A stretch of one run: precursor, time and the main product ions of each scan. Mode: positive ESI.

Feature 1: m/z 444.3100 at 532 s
157.118=7
272.237=7
281.306=17
316.218=7
325.167=7
339.178=11
363.252=16
381.236=71
384.211=9
386.050=12
399.287=100
426.405=34
427.356=25
429.047=10

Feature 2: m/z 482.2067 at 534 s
157.093=16
275.992=10
352.225=10
359.326=9
407.893=10
419.244=49
422.214=9
425.289=10
436.683=40
437.477=88
463.742=9
464.384=100
465.181=90
466.237=11

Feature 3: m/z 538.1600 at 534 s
149.045=95
151.042=26
167.056=19
281.051=65
282.051=30
283.049=87
299.062=88
300.063=34
301.059=94
343.015=25
346.976=21
361.026=24
417.036=100
505.109=16

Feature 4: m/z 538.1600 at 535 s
281.046=8
283.053=13
465.181=9
493.329=6
505.089=36
520.129=12
521.122=100

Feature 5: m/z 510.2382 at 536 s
331.131=44
369.184=8
377.092=19
387.194=72
409.119=17
433.155=100
465.181=73

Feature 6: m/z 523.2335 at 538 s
195.068=7
383.251=6
451.835=6
460.317=12
463.510=11
465.199=100
467.212=7
478.063=31
487.311=17
488.267=7
491.322=12
504.693=29
505.454=22
506.346=9

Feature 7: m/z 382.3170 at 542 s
103.007=100
175.052=66
322.202=5
337.145=34
364.197=19
365.257=6

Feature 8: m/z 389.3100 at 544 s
145.014=4
312.226=5
329.338=4
330.234=9
332.090=31
333.098=100
344.167=7
371.263=7

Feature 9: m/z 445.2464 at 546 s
265.227=4
342.060=8
355.167=7
383.269=19
387.320=10
401.132=29
428.408=16
429.206=7
430.132=100

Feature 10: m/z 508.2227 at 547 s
122.119=16
307.150=6
421.265=17
445.330=18
450.229=6
463.193=100
490.476=19
491.307=6
497.107=4
499.373=4

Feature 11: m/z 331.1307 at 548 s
83.079=10
101.117=5
174.974=55
177.065=7
227.098=8
231.017=33
252.933=30
254.982=13
270.289=7
271.195=15
275.082=100
286.310=5
313.219=14
314.246=5

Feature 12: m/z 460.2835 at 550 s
330.208=5
379.298=8
387.280=6
397.252=27
400.064=7
405.174=18
415.151=100
416.200=8
425.175=5
442.216=14
443.249=18

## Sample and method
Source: Mus musculus
MS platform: LTQ Orbitrap Velos
Sample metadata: time: 2 days; method: lipidomics LC-MS/MS positive mode, LTQ Orbitrap Velos; material: lung; treatment: mock infection (PBS)
Title: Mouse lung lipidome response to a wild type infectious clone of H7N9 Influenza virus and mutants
